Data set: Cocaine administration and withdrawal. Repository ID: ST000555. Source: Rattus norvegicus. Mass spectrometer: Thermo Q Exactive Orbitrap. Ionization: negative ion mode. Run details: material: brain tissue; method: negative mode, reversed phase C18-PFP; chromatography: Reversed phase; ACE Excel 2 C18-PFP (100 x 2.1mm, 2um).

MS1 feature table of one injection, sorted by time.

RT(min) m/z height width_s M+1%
0.55 304.1 3.7e4 2 20
0.58 259.0 2.8e5 3 9
0.58 289.1 5.8e4 4 -
0.59 147.0 1.3e6 3 5
0.59 96.9 9.9e5 2 0
0.59 171.0 6.4e5 2 4
0.59 268.9 5.7e5 2 3
0.59 292.9 5.5e5 2 -
0.59 366.7 3.8e5 2 -
0.59 356.9 2.6e5 2 7
0.59 129.0 2.4e5 3 10
0.59 390.7 2.1e5 2 -
0.59 454.7 1.6e5 2 -
0.59 464.6 9.7e4 2 -
0.59 343.0 9.2e4 2 -
0.59 495.6 9.0e4 2 20
0.59 117.0 7.8e4 2 8
0.59 103.0 7.3e4 3 -
0.59 440.7 6.0e4 2 -
0.59 528.7 4.7e4 2 -
0.59 386.9 4.6e4 2 -
0.59 472.0 4.5e4 2 16
0.59 300.1 2.1e5 3 13
0.59 397.9 1.4e5 2 43
0.59 174.1 1.3e5 2 -
0.59 629.6 9.5e4 1 -
0.59 531.8 8.0e4 2 -
0.59 177.0 7.9e4 2 -
0.59 605.6 4.6e4 2 -
0.60 430.9 1.0e5 3 -
0.60 188.1 9.3e4 2 -
0.60 672.7 6.8e4 2 -
0.60 175.0 6.0e4 2 22
0.60 433.8 6.0e4 2 -
0.60 87.0 4.5e4 2 -
0.60 671.9 4.4e4 3 -
0.60 813.8 4.0e4 2 -
0.61 238.0 1.5e5 2 -
0.61 518.9 1.1e5 2 -
0.61 475.8 8.3e4 2 -
0.61 421.0 6.7e4 2 25
0.61 280.0 6.2e4 2 -
0.61 378.0 5.4e4 2 -
0.61 757.7 5.3e4 2 41
0.61 616.7 4.5e4 3 -
0.61 659.9 4.3e4 1 -
0.61 800.7 4.1e4 1 -
0.61 113.0 4.0e4 2 -
0.61 246.1 3.9e4 2 -
0.61 333.1 2.8e6 2 10
0.61 146.0 2.3e6 2 -
0.61 243.9 3.9e5 2 -
0.61 140.0 3.4e5 2 -
0.61 258.0 2.6e5 2 -
0.61 102.1 2.0e5 2 -
0.61 469.9 1.9e5 2 13
0.61 132.0 1.6e5 2 -
0.61 329.0 1.4e5 2 -
0.61 128.0 1.1e5 2 -
0.61 157.0 1.0e5 2 9
0.61 323.1 1.0e5 2 -
0.61 426.9 9.7e4 2 15
0.61 561.9 8.0e4 2 -
0.61 287.0 7.9e4 2 -
0.61 464.0 6.4e4 2 -
0.61 281.1 6.3e4 2 -
0.61 656.9 6.0e4 2 -
0.61 567.6 5.3e4 2 -
0.61 193.1 4.5e4 2 -
0.61 666.9 4.4e4 3 -
0.61 241.0 4.2e4 2 -
0.61 750.7 3.9e4 2 21
0.61 659.0 3.8e4 2 -
0.61 799.9 3.8e4 2 -
0.61 842.9 3.7e4 3 -
0.61 793.9 3.6e4 2 -
0.62 195.0 2.1e6 2 7
0.62 165.1 3.4e5 2 -
0.62 218.0 1.6e5 2 -
0.62 220.1 4.7e4 2 -
0.62 652.9 4.6e4 2 -
0.62 154.0 4.3e4 2 -
0.62 201.0 4.1e4 5 -
0.63 135.0 1.6e5 2 -
0.63 315.1 5.3e4 2 -
0.63 309.1 4.6e4 2 -
0.63 204.1 4.1e4 2 -
0.63 606.0 4.6e4 4 -
0.64 245.0 1.5e5 3 -
0.64 224.0 3.8e4 4 -
0.64 851.0 3.8e4 5 -
0.65 214.1 1.1e6 2 10
0.65 124.0 5.4e5 3 7
0.65 88.0 2.3e5 2 -
0.65 104.0 2.1e5 2 -
0.65 236.1 9.0e4 2 -
0.65 313.9 4.9e4 2 -
0.65 361.0 4.8e4 3 -
0.65 388.8 4.6e4 2 -
0.65 252.0 3.8e4 4 -
